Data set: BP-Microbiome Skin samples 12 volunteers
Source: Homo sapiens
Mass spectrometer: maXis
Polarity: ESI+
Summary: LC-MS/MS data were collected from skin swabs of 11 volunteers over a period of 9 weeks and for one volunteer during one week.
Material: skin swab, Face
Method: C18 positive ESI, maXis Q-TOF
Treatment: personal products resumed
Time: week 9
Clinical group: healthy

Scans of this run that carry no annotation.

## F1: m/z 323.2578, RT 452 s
moz <- c(321.248, 307.248, 305.210, 278.215, 277.221, 255.069, 249.214, 232.219, 231.208, 221.160, 217.205, 217.138, 179.140, 179.110, 178.135, 172.787, 165.129, 163.145, 151.112, 143.088, 135.113, 123.128, 119.048, 113.099, 109.099, 99.079, 95.049)
height <- c(24, 37, 33, 28, 69, 26, 41, 51, 31, 43, 47, 50, 37, 27, 51, 20, 46, 39, 100, 27, 42, 18, 47, 66, 37, 78, 24)

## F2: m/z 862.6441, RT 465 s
moz <- c(862.648, 860.610, 781.541, 743.432, 673.421, 609.450, 595.398, 590.398, 540.382, 536.733, 535.232, 533.316, 521.243, 481.348, 451.405, 445.326, 407.231, 378.233, 367.188, 337.197, 313.204, 299.310, 281.254, 239.153, 235.094, 211.245, 195.132, 177.113, 160.105, 159.080, 133.117, 133.088, 117.094, 112.852, 104.084, 89.062)
height <- c(70, 32, 32, 29, 33, 31, 55, 41, 32, 34, 42, 32, 30, 32, 31, 30, 30, 31, 36, 60, 32, 38, 38, 34, 55, 46, 36, 100, 41, 32, 40, 88, 97, 41, 38, 35)

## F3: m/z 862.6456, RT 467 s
moz <- c(862.646, 860.668, 860.313, 859.592, 811.584, 805.767, 784.233, 662.120, 597.476, 590.524, 589.384, 578.097, 574.580, 522.328, 520.263, 519.295, 519.264, 481.362, 443.164, 433.144, 394.002, 384.195, 379.274, 366.332, 358.946, 313.236, 305.210, 268.099, 246.887, 227.167, 201.111, 177.113, 175.152, 133.085, 117.094, 87.044)
height <- c(100, 22, 24, 27, 33, 28, 26, 30, 29, 21, 21, 21, 21, 26, 20, 30, 34, 24, 20, 31, 26, 23, 24, 20, 27, 32, 27, 21, 21, 21, 26, 27, 35, 55, 37, 29)

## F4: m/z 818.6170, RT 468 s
moz <- c(818.614, 816.632, 816.450, 789.575, 749.421, 743.399, 690.954, 654.387, 545.221, 535.729, 532.274, 515.264, 477.323, 475.301, 461.320, 453.946, 406.297, 399.255, 363.283, 349.198, 308.120, 301.208, 293.216, 291.164, 286.226, 265.226, 262.166, 257.178, 246.066, 245.104, 212.149, 177.078, 171.140, 140.068, 133.089, 97.100)
height <- c(100, 36, 35, 41, 70, 52, 35, 39, 56, 46, 48, 42, 41, 40, 50, 58, 35, 46, 55, 38, 36, 40, 35, 36, 55, 50, 44, 53, 39, 54, 38, 34, 38, 39, 46, 35)

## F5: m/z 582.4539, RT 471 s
moz <- c(582.458, 580.533, 580.432, 579.430, 579.392, 569.530, 565.434, 501.905, 417.249, 416.234, 399.327, 371.229, 339.292, 325.216, 319.228, 317.253, 314.211, 309.168, 302.210, 301.211, 286.233, 284.260, 283.265, 283.170, 255.848, 239.174, 228.039, 221.113, 213.111, 193.126, 182.895, 167.081, 133.086, 131.979, 123.122, 107.073)
height <- c(37, 14, 18, 16, 16, 23, 32, 15, 15, 14, 13, 18, 16, 19, 27, 15, 13, 15, 18, 20, 15, 28, 100, 14, 16, 15, 14, 16, 17, 17, 17, 13, 17, 17, 13, 13)

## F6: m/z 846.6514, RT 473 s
moz <- c(846.655, 830.604, 829.607, 808.016, 778.160, 760.489, 645.474, 610.408, 609.398, 602.399, 595.355, 588.333, 567.204, 492.358, 491.371, 482.296, 466.540, 460.318, 368.981, 345.250, 345.224, 326.170, 308.117, 297.292, 245.948, 242.859, 231.197, 225.062, 205.128, 184.120, 176.162, 174.163, 173.152, 117.089, 115.110, 97.061)
height <- c(100, 7, 10, 12, 8, 8, 12, 8, 8, 8, 10, 7, 8, 7, 9, 9, 9, 9, 10, 12, 7, 8, 12, 8, 11, 9, 18, 9, 9, 9, 9, 9, 29, 8, 33, 8)

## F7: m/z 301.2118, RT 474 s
moz <- c(301.213, 283.181, 259.267, 258.253, 258.244, 255.266, 247.175, 240.233, 239.891, 224.082, 218.964, 212.204, 189.029, 163.049, 162.904, 146.131, 121.100, 97.100, 87.046, 82.942)
height <- c(100, 7, 8, 6, 7, 5, 7, 4, 7, 9, 1, 7, 7, 1, 6, 6, 4, 10, 11, 6)

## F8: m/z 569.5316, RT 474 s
moz <- c(569.532, 567.429, 567.366, 567.280, 554.488, 537.410, 536.369, 534.349, 495.181, 454.764, 395.882, 365.241, 344.338, 333.262, 331.308, 331.212, 317.259, 314.334, 314.211, 277.174, 273.914, 273.234, 255.234, 242.853, 239.202, 235.130, 233.077, 209.157, 195.107, 151.077, 141.095, 140.063, 135.044, 117.036, 103.036, 93.086)
height <- c(100, 26, 19, 26, 19, 19, 21, 22, 20, 26, 19, 22, 20, 22, 23, 24, 19, 22, 19, 23, 20, 24, 21, 29, 20, 21, 26, 22, 19, 23, 19, 21, 20, 21, 22, 20)

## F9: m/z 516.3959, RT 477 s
moz <- c(516.395, 514.445, 514.362, 513.370, 496.407, 457.328, 440.999, 434.880, 429.804, 398.259, 388.858, 386.298, 350.210, 340.318, 323.265, 319.235, 314.211, 313.275, 313.246, 310.883, 295.204, 285.178, 245.148, 244.125, 243.132, 228.204, 201.153, 190.119, 189.160, 186.179, 185.894, 183.118, 179.105, 177.118, 139.110, 124.085)
height <- c(100, 11, 16, 10, 9, 9, 8, 8, 10, 8, 8, 8, 9, 10, 13, 10, 11, 16, 9, 8, 17, 13, 10, 8, 15, 9, 12, 12, 10, 12, 12, 13, 9, 18, 11, 11)

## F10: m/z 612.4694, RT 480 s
moz <- c(612.465, 597.545, 596.554, 595.551, 565.449, 551.460, 546.309, 468.345, 449.742, 418.216, 398.275, 385.307, 331.243, 330.315, 329.254, 329.229, 328.228, 327.228, 295.191, 288.150, 287.900, 285.262, 283.266, 265.252, 261.057, 222.983, 221.147, 173.096, 151.114, 141.088, 133.086, 127.142, 127.111, 121.105, 101.054, 81.919)
height <- c(30, 11, 17, 26, 7, 6, 8, 6, 8, 7, 8, 9, 7, 7, 7, 22, 39, 100, 10, 6, 7, 7, 15, 8, 7, 9, 6, 7, 7, 8, 8, 8, 9, 7, 7, 7)

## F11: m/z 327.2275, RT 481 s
moz <- c(327.232, 325.094, 323.347, 312.294, 310.274, 310.179, 300.292, 300.264, 300.144, 299.255, 291.195, 287.176, 284.266, 281.280, 279.227, 266.260, 262.221, 251.166, 249.195, 248.248, 247.241, 242.850, 222.105, 207.189, 196.172, 147.126, 141.089, 135.113, 127.111, 121.101, 109.102)
height <- c(100, 7, 5, 6, 2, 10, 6, 16, 7, 12, 9, 9, 9, 11, 7, 7, 10, 12, 11, 7, 7, 7, 8, 6, 8, 12, 4, 3, 10, 12, 6)

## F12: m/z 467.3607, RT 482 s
moz <- c(467.362, 465.353, 465.321, 464.344, 449.383, 447.372, 434.308, 421.911, 409.338, 409.323, 409.316, 408.332, 407.395, 407.327, 351.304, 346.784, 287.181, 280.264, 270.033, 267.182, 239.177, 216.140, 215.167, 206.986, 193.198, 191.148, 188.128, 184.888, 179.185, 175.147, 153.053, 137.142, 133.082, 131.074, 105.068, 89.058)
height <- c(45, 13, 15, 7, 30, 8, 7, 7, 12, 7, 8, 20, 8, 100, 8, 8, 7, 7, 9, 9, 8, 8, 7, 7, 8, 9, 8, 7, 8, 7, 9, 8, 8, 8, 9, 8)

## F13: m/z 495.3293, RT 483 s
moz <- c(495.329, 493.347, 492.371, 476.303, 461.098, 459.382, 457.367, 454.989, 439.360, 439.331, 426.238, 399.279, 387.334, 373.700, 263.194, 227.068, 222.119, 211.197, 207.132, 196.144, 193.129, 191.112, 187.145, 179.015, 176.006, 173.153, 173.085, 167.074, 153.124, 143.112, 140.068, 135.117, 123.084, 121.098, 83.049, 74.904)
height <- c(100, 15, 4, 5, 4, 4, 9, 5, 5, 4, 4, 4, 4, 5, 4, 4, 4, 6, 4, 5, 5, 4, 4, 5, 4, 4, 6, 7, 4, 6, 5, 5, 5, 4, 6, 5)

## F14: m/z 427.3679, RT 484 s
moz <- c(427.363, 425.426, 425.349, 410.326, 408.336, 385.369, 384.382, 367.345, 361.187, 349.351, 271.243, 256.220, 243.237, 217.141, 198.047, 189.163, 187.129, 178.220, 177.168, 175.147, 158.109, 157.081, 153.100, 141.100, 135.120, 133.103, 131.090, 119.082, 115.080, 111.085, 110.095, 107.082, 101.072, 97.098, 95.083, 81.068)
height <- c(100, 60, 59, 73, 75, 64, 55, 58, 54, 70, 57, 71, 53, 63, 55, 99, 90, 53, 57, 55, 60, 65, 52, 77, 77, 60, 78, 65, 64, 73, 89, 61, 63, 72, 80, 76)

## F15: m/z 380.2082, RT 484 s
moz <- c(380.204, 378.307, 363.310, 362.306, 361.317, 359.193, 357.182, 352.875, 341.184, 340.193, 339.215, 339.175, 338.180, 335.782, 295.221, 283.124, 282.111, 247.100, 235.816, 235.054, 233.083, 219.034, 215.016, 203.016, 199.027, 191.101, 189.003, 187.004, 185.009, 176.003, 170.997, 167.038, 153.019, 151.097, 145.040, 89.064)
height <- c(42, 41, 35, 43, 28, 100, 52, 39, 36, 39, 31, 91, 58, 37, 41, 30, 56, 30, 43, 48, 49, 50, 45, 43, 27, 42, 41, 35, 32, 27, 47, 46, 29, 44, 27, 69)

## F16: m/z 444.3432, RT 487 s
moz <- c(444.347, 442.383, 442.342, 441.321, 441.283, 414.326, 410.370, 406.233, 402.204, 401.762, 381.208, 367.268, 332.298, 308.839, 297.285, 295.221, 281.190, 271.203, 245.160, 241.198, 183.218, 175.134, 174.968, 163.148, 163.107, 162.136, 154.095, 144.077, 141.088, 121.037, 111.114, 111.087, 93.070, 90.980, 82.990, 81.067)
height <- c(92, 53, 100, 43, 40, 45, 55, 64, 45, 56, 46, 63, 65, 47, 79, 42, 42, 58, 45, 57, 42, 61, 53, 44, 56, 45, 54, 65, 53, 34, 57, 58, 54, 54, 63, 66)

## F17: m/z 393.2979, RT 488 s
moz <- c(393.295, 391.273, 387.953, 378.311, 377.256, 375.343, 373.355, 368.367, 334.134, 331.266, 308.162, 264.056, 236.064, 231.187, 204.088, 195.126, 180.916, 179.097, 174.115, 172.158, 172.117, 149.022, 141.089, 117.059, 116.051)
height <- c(100, 40, 6, 19, 31, 30, 34, 23, 24, 26, 16, 30, 21, 29, 31, 34, 30, 31, 31, 52, 34, 97, 36, 31, 28)

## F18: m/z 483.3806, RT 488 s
moz <- c(483.377, 481.414, 481.364, 481.322, 481.258, 465.395, 464.408, 447.363, 437.317, 435.357, 429.310, 423.317, 409.376, 381.337, 376.314, 363.230, 359.214, 346.233, 343.339, 340.281, 316.237, 285.275, 284.165, 249.079, 242.850, 226.236, 223.054, 216.916, 208.984, 205.163, 197.083, 191.184, 191.134, 169.043, 123.122, 111.114)
height <- c(100, 12, 44, 14, 23, 13, 15, 13, 13, 16, 16, 16, 17, 13, 17, 25, 22, 16, 16, 17, 15, 18, 23, 18, 17, 24, 34, 16, 22, 19, 25, 21, 24, 13, 26, 21)

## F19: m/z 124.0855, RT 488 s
moz <- c(124.086, 96.231)
height <- c(100, 31)

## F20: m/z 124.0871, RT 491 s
moz <- c(124.088, 124.041, 123.088)
height <- c(100, 16, 20)

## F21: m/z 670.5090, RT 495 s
moz <- c(670.513, 668.469, 654.505, 638.066, 635.448, 610.462, 599.106, 531.340, 515.324, 505.385, 495.522, 475.341, 474.946, 453.451, 447.301, 442.817, 345.187, 343.314, 342.007, 312.797, 311.290, 289.244, 250.870, 238.047, 235.164, 184.893, 177.126, 177.110, 169.195, 161.098, 145.121, 141.164, 133.085, 113.093, 109.102, 93.071)
height <- c(100, 23, 25, 24, 23, 26, 22, 32, 25, 35, 33, 23, 23, 32, 26, 31, 31, 41, 34, 24, 26, 27, 30, 23, 24, 28, 32, 40, 37, 44, 37, 44, 39, 26, 32, 34)

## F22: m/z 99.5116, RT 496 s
moz <- c(97.008, 87.020)
height <- c(100, 18)

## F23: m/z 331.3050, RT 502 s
moz <- c(331.303, 329.236, 313.292, 308.896, 299.173, 269.168, 268.265, 206.898, 194.205, 162.912, 158.965, 149.060, 89.042)
height <- c(59, 10, 37, 46, 39, 26, 26, 39, 4, 25, 55, 100, 31)

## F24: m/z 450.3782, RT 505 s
moz <- c(450.378, 433.350, 430.014, 407.364, 406.365, 405.360, 403.262, 394.989, 392.232, 373.286, 285.809, 269.246, 268.231, 267.237, 253.218, 251.053, 235.249, 224.130, 223.132, 213.114, 205.109, 199.171, 195.124, 185.888, 177.109, 161.097, 150.060, 149.062, 140.070, 133.088, 123.939, 97.098, 91.083, 90.975, 89.064, 76.929)
height <- c(100, 47, 50, 35, 66, 62, 37, 34, 33, 37, 34, 40, 37, 63, 48, 35, 37, 34, 40, 37, 39, 58, 55, 31, 40, 33, 39, 82, 33, 38, 37, 58, 55, 44, 55, 50)

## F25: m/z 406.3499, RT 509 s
moz <- c(404.320, 390.327, 389.330, 377.789, 361.334, 339.252, 290.127, 211.249, 187.154, 184.890, 180.788, 179.092, 177.163, 174.125, 172.116, 168.980, 167.074, 165.093, 141.162, 114.036, 89.059)
height <- c(26, 41, 55, 39, 57, 48, 14, 38, 51, 20, 21, 100, 52, 44, 48, 6, 50, 55, 48, 6, 77)

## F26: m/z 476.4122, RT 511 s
moz <- c(474.340, 430.864, 413.348, 384.780, 373.985, 343.328, 343.302, 314.250, 312.294, 311.298, 311.237, 308.955, 306.893, 287.175, 282.886, 246.191, 189.172, 176.148, 165.130, 163.145, 162.136, 161.133, 159.119, 149.136, 149.059, 137.131, 135.115, 133.099, 131.088, 123.077, 122.105, 119.083, 113.139, 111.116, 105.074, 95.085)
height <- c(34, 32, 39, 30, 32, 30, 36, 34, 41, 88, 31, 30, 39, 45, 35, 41, 41, 36, 48, 39, 29, 32, 39, 100, 41, 41, 34, 41, 50, 33, 34, 30, 41, 30, 36, 31)

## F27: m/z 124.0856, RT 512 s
moz <- c(124.087, 124.036, 123.965, 123.066)
height <- c(100, 18, 19, 20)

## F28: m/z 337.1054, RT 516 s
moz <- c(337.107, 335.184, 320.277, 319.288, 296.158, 277.151, 249.229, 235.130, 222.923, 167.915, 151.092, 128.948, 107.967)
height <- c(100, 15, 22, 21, 18, 2, 8, 25, 31, 19, 24, 14, 12)

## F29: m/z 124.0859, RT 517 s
moz <- c(124.504, 124.088, 124.039, 123.088)
height <- c(12, 100, 23, 28)

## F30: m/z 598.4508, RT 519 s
moz <- c(596.524, 578.547, 578.507, 562.409, 550.685, 530.731, 487.321, 480.708, 459.014, 398.418, 375.209, 354.299, 340.278, 333.190, 327.298, 321.249, 306.270, 297.240, 290.734, 288.211, 280.288, 273.204, 271.256, 249.192, 235.180, 227.245, 207.104, 187.105, 175.916, 175.132, 167.112, 161.092, 157.123, 137.135, 137.059, 133.085)
height <- c(91, 62, 63, 88, 74, 67, 62, 57, 64, 61, 55, 55, 88, 67, 74, 58, 67, 53, 80, 57, 55, 58, 80, 82, 87, 66, 64, 57, 62, 87, 57, 82, 63, 87, 58, 100)

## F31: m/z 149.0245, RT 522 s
moz <- c(149.025, 121.026, 116.967, 98.964)
height <- c(100, 25, 7, 16)

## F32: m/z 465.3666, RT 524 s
moz <- c(465.370, 463.350, 449.382, 449.300, 423.334, 422.345, 421.365, 415.335, 387.303, 378.922, 371.188, 365.842, 352.748, 350.817, 327.834, 309.207, 295.687, 284.108, 281.254, 270.069, 267.228, 250.861, 237.217, 226.957, 190.898, 187.148, 183.215, 171.140, 163.072, 158.963, 149.060, 133.083, 130.990, 115.110, 82.990, 80.949)
height <- c(100, 52, 32, 35, 23, 49, 37, 30, 28, 35, 30, 45, 31, 41, 40, 25, 42, 32, 36, 29, 34, 35, 43, 55, 27, 35, 29, 43, 25, 44, 66, 36, 35, 30, 37, 34)

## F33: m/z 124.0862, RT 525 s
moz <- c(124.087, 124.040)
height <- c(100, 14)

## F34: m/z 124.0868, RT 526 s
moz <- c(124.112, 124.087, 124.032, 123.115, 123.091)
height <- c(13, 100, 18, 17, 21)

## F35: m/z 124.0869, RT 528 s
moz <- c(124.088, 124.039, 123.970, 123.115, 123.095)
height <- c(100, 23, 17, 23, 25)

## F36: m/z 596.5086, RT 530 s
moz <- c(596.515, 593.480, 581.492, 579.487, 575.291, 562.513, 557.452, 531.042, 504.751, 459.751, 385.359, 330.211, 326.296, 309.259, 302.829, 300.861, 292.152, 277.291, 269.243, 252.887, 239.199, 226.969, 221.137, 220.130, 211.148, 184.882, 177.114, 169.087, 158.089, 141.159, 133.084, 118.090, 117.092, 90.977, 89.062, 88.980)
height <- c(100, 15, 15, 76, 18, 15, 16, 15, 19, 16, 30, 14, 18, 18, 14, 19, 20, 19, 17, 15, 20, 14, 16, 20, 14, 25, 24, 21, 15, 21, 55, 17, 17, 17, 17, 23)

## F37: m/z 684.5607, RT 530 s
moz <- c(684.554, 682.561, 682.528, 667.559, 666.477, 665.434, 657.449, 609.400, 608.377, 554.358, 552.347, 546.755, 544.809, 517.384, 500.122, 496.269, 477.754, 428.705, 412.855, 355.018, 353.271, 352.140, 346.770, 328.069, 301.212, 295.099, 243.157, 215.133, 202.906, 183.212, 177.113, 177.092, 151.114, 133.086, 131.081, 115.108)
height <- c(100, 38, 27, 24, 29, 27, 25, 27, 27, 25, 30, 26, 39, 35, 36, 23, 34, 25, 23, 32, 28, 31, 25, 25, 28, 26, 32, 48, 34, 36, 25, 28, 27, 26, 33, 27)

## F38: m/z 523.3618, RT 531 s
moz <- c(523.361, 507.739, 498.030, 479.780, 479.395, 460.211, 449.848, 405.324, 393.371, 389.842, 383.327, 381.919, 357.303, 314.825, 288.970, 286.845, 281.254, 270.863, 269.246, 235.005, 232.904, 226.954, 225.095, 218.926, 218.203, 217.196, 216.930, 191.041, 184.895, 173.135, 150.058, 129.093, 127.149, 111.081, 95.018, 89.060)
height <- c(100, 7, 9, 8, 9, 9, 8, 6, 8, 7, 6, 6, 6, 6, 6, 6, 9, 6, 8, 12, 6, 8, 6, 8, 7, 6, 8, 7, 6, 9, 8, 10, 7, 7, 10, 9)

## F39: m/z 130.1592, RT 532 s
moz <- c(130.161, 118.919, 116.973, 115.965, 111.019, 97.952)
height <- c(100, 26, 25, 55, 60, 25)

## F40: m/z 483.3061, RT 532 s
moz <- c(483.308, 481.415, 481.377, 466.394, 465.416, 465.386, 463.371, 456.441, 447.431, 443.106, 436.386, 418.781, 415.031, 412.823, 357.231, 350.876, 350.820, 349.786, 348.943, 318.781, 298.864, 298.716, 283.100, 251.220, 243.945, 242.844, 232.131, 199.131, 183.212, 182.949, 181.122, 158.960, 140.068, 107.969, 101.062, 97.028)
height <- c(100, 9, 10, 12, 10, 12, 17, 13, 15, 18, 19, 16, 14, 10, 13, 14, 10, 12, 13, 12, 14, 11, 10, 15, 10, 13, 13, 13, 19, 24, 16, 12, 12, 16, 22, 16)
